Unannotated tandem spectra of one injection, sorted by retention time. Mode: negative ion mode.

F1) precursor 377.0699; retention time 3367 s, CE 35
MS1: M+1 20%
- Vs (above 50% of base peak): 297.157
- M (4-15%): 298.249

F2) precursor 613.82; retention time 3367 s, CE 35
- Vs (above 50% of base peak): 581.347 / 569.995 / 527.577 / 525.320 / 524.340 / 485.169
- S (15-50%): 596.038 / 584.607 / 577.896 / 576.865 / 567.836 / 560.454 / 545.120 / 540.578 / 518.219 / 516.779 / 481.346 / 415.397 / 412.833 / 383.287 / 367.381 / 328.260 / 304.223 / 244.925 / 226.960
- M (4-15%): 483.224 / 266.831

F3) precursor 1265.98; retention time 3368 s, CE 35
- Vs (above 50% of base peak): 1105.972
- S (15-50%): 646.387
- M (4-15%): 1106.685 / 661.243 / 530.178

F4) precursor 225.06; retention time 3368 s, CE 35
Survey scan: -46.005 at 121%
- Vs (above 50% of base peak): 207.048 / 178.950
- S (15-50%): 180.914
- M (4-15%): 209.132 / 152.971
- W (below 4%): 194.904 / 167.184 / 145.098 / 142.949 / 137.161

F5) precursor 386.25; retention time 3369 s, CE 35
- Vs (above 50% of base peak): 350.118
- S (15-50%): 369.028 / 368.024
- M (4-15%): 352.331 / 344.185 / 201.100 / 186.791
- W (below 4%): 377.406 / 370.192 / 359.072 / 354.127 / 348.219 / 343.052 / 330.202 / 329.037 / 327.915 / 314.220 / 274.227 / 270.040 / 256.037 / 188.011 / 153.930

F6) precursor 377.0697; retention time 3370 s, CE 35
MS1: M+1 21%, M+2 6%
- Vs (above 50% of base peak): 297.160
- M (4-15%): 298.226

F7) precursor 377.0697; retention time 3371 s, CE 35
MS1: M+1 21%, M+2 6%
- Vs (above 50% of base peak): 298.185 / 297.204
- M (4-15%): 299.192
- W (below 4%): 334.118

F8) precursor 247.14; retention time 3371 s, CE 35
- Vs (above 50% of base peak): 229.105
- M (4-15%): 231.090

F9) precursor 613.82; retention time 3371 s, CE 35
- Vs (above 50% of base peak): 566.849 / 527.414 / 341.277
- S (15-50%): 595.812 / 595.003 / 577.391 / 569.595 / 567.767 / 555.067 / 541.727 / 535.934 / 524.251 / 465.327 / 447.174 / 394.099 / 357.170
- M (4-15%): 575.998 / 568.455 / 525.794 / 524.937 / 523.273 / 509.410 / 463.308 / 439.200 / 427.777 / 399.242 / 383.107 / 349.228

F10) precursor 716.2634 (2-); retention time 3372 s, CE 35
- Vs (above 50% of base peak): 685.862 / 426.996
- S (15-50%): 1187.389 / 694.990 / 686.466 / 626.006 / 624.875 / 574.117 / 507.293 / 409.315 / 396.250 / 392.262 / 386.074 / 305.075
- M (4-15%): 1310.324 / 1188.757 / 731.301 / 697.416 / 687.976 / 678.928 / 629.014 / 623.882 / 590.296 / 508.261 / 456.556 / 377.117 / 328.493 / 284.351

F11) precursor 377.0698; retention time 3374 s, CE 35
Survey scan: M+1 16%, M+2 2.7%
- Vs (above 50% of base peak): 298.181 / 297.167
- M (4-15%): 299.320
- W (below 4%): 342.171

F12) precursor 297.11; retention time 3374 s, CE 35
- Vs (above 50% of base peak): 253.228
- S (15-50%): 189.013
- M (4-15%): 282.184 / 279.254 / 251.246 / 120.990
- W (below 4%): 260.872 / 177.146 / 164.863 / 145.140 / 118.918

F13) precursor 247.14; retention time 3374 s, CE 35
- Vs (above 50% of base peak): 229.105
- W (below 4%): 231.226

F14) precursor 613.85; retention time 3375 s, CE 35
- Vs (above 50% of base peak): 595.749 / 568.022 / 565.173 / 527.232
- S (15-50%): 605.193 / 585.903 / 585.051 / 542.112 / 530.922 / 525.750 / 518.189 / 516.379 / 500.897 / 488.860 / 484.506 / 440.405 / 211.101
- M (4-15%): 591.158 / 578.077 / 567.190 / 555.872 / 541.020 / 537.606 / 509.248 / 495.138 / 347.719 / 303.027 / 267.261

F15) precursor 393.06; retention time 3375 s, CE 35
- Vs (above 50% of base peak): 313.183
- M (4-15%): 347.159
- W (below 4%): 314.286

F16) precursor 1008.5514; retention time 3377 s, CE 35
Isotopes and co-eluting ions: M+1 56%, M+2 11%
- Vs (above 50% of base peak): 667.517
- S (15-50%): 784.640 / 649.387 / 353.327
- M (4-15%): 990.541 / 877.755 / 833.594 / 795.627 / 671.563 / 668.484 / 654.268 / 543.511 / 538.494
- W (below 4%): 879.852 / 654.877 / 578.533 / 556.372 / 520.359 / 481.265 / 354.700

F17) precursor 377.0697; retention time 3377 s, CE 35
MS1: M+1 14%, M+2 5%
- Vs (above 50% of base peak): 298.176 / 297.176
- M (4-15%): 299.271
- W (below 4%): 359.650 / 341.947

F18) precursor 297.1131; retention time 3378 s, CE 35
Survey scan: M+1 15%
- Vs (above 50% of base peak): 253.146
- S (15-50%): 189.043
- M (4-15%): 279.121 / 251.199 / 165.064
- W (below 4%): 254.248 / 235.232 / 143.028 / 120.983 / 106.881

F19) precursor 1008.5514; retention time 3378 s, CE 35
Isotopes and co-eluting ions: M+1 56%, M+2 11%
- Vs (above 50% of base peak): 668.626 / 667.577
- S (15-50%): 785.637 / 784.433 / 672.406 / 671.386 / 649.429 / 543.355
- M (4-15%): 992.672 / 991.777 / 947.220 / 936.042 / 878.499 / 877.637 / 834.616 / 796.158 / 795.401 / 655.548 / 654.400 / 544.643 / 539.422 / 538.355 / 443.364 / 441.360 / 396.686 / 353.277 / 312.038
- W (below 4%): 653.430

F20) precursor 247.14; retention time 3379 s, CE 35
- Vs (above 50% of base peak): 229.171
- W (below 4%): 231.118

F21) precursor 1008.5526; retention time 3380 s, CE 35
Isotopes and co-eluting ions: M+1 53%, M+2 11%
- Vs (above 50% of base peak): 667.407
- S (15-50%): 784.451 / 671.490 / 654.459
- M (4-15%): 877.434 / 833.446 / 795.282 / 543.382 / 538.314 / 353.423
- W (below 4%): 990.851 / 990.190 / 879.688 / 785.599 / 653.452 / 649.474 / 540.428

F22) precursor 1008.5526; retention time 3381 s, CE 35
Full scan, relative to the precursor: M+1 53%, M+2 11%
- Vs (above 50% of base peak): 668.534 / 667.437
- S (15-50%): 785.539
- M (4-15%): 991.583 / 878.613 / 850.590 / 834.714 / 833.825 / 784.784 / 783.759 / 672.415 / 671.216 / 655.604 / 654.386 / 650.546 / 544.480 / 543.220 / 540.278 / 539.535 / 353.326 / 335.405
- W (below 4%): 961.132 / 880.574 / 795.488 / 541.191 / 520.771 / 481.375 / 444.250

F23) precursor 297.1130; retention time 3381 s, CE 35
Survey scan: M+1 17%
- Vs (above 50% of base peak): 253.110
- M (4-15%): 279.249 / 251.173 / 189.085 / 165.071 / 120.940
- W (below 4%): 254.196 / 106.912

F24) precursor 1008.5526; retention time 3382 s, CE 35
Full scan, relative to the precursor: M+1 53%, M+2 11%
- Vs (above 50% of base peak): 672.819 / 669.416 / 668.480 / 667.564 / 655.539
- S (15-50%): 992.674 / 934.901 / 797.644 / 786.547 / 785.525 / 784.147 / 671.544 / 544.406 / 543.436 / 353.218
- M (4-15%): 908.441 / 881.603 / 879.738 / 835.645 / 656.304 / 654.595 / 611.553 / 539.545 / 538.404 / 445.202 / 444.278 / 443.355 / 354.262

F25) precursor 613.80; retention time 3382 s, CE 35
- Vs (above 50% of base peak): 596.519 / 594.938 / 578.194 / 567.068 / 527.308 / 389.903
- S (15-50%): 604.206 / 595.834 / 586.104 / 576.377 / 567.948 / 552.398 / 529.956 / 525.914 / 522.894 / 517.908 / 515.907 / 385.196 / 381.031 / 356.994 / 314.149 / 307.150 / 297.027 / 229.149 / 196.005
- M (4-15%): 565.352 / 456.433 / 290.044

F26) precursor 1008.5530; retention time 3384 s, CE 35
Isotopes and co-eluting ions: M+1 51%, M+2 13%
- Vs (above 50% of base peak): 667.431
- S (15-50%): 877.446 / 784.574 / 654.392
- M (4-15%): 990.511 / 833.667 / 671.504 / 668.655 / 543.482 / 538.348 / 443.310 / 353.385
- W (below 4%): 907.716 / 879.434 / 795.514 / 704.651 / 649.552 / 481.292 / 441.231

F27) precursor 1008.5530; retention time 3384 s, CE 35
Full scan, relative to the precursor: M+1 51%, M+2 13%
- Vs (above 50% of base peak): 668.573 / 667.408
- S (15-50%): 785.497 / 784.543 / 672.556 / 671.505 / 353.274
- M (4-15%): 991.611 / 990.686 / 947.749 / 833.585 / 796.595 / 795.459 / 783.876 / 767.667 / 655.639 / 654.414 / 649.464 / 544.435 / 543.467 / 539.440
- W (below 4%): 878.380 / 850.445 / 834.773 / 520.535 / 443.385 / 441.396 / 354.379

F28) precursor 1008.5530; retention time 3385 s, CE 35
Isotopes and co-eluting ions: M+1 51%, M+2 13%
- Vs (above 50% of base peak): 669.489 / 668.458 / 667.700
- S (15-50%): 879.365 / 878.420 / 796.525 / 786.627 / 785.508 / 784.420 / 672.526 / 656.501
- M (4-15%): 992.206 / 974.639 / 909.557 / 908.806 / 898.592 / 710.685 / 673.401 / 670.909 / 655.685 / 654.350 / 651.472 / 649.537 / 482.725 / 443.427 / 442.249 / 354.162 / 353.218

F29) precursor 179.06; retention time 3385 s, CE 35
- Vs (above 50% of base peak): 160.994 / 142.984
- S (15-50%): 135.045 / 88.951
- M (4-15%): 150.906 / 148.901 / 136.943 / 131.113 / 119.101 / 114.937 / 112.899 / 100.958 / 86.989 / 58.958

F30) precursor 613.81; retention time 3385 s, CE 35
- Vs (above 50% of base peak): 596.008 / 583.660 / 567.039 / 566.392 / 527.550 / 526.748 / 376.988
- S (15-50%): 594.107 / 593.150 / 586.971 / 569.803 / 562.285 / 554.963 / 553.303 / 544.787 / 518.366 / 517.179 / 501.205 / 477.074 / 467.183 / 461.999 / 433.048 / 212.110
- M (4-15%): 586.308 / 523.053 / 510.096

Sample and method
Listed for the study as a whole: food metagenome, blank sample
Acquired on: LTQ-FT (Thermo Fisher Scientific)
This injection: organism: food metagenome; food: Yogurt
Title: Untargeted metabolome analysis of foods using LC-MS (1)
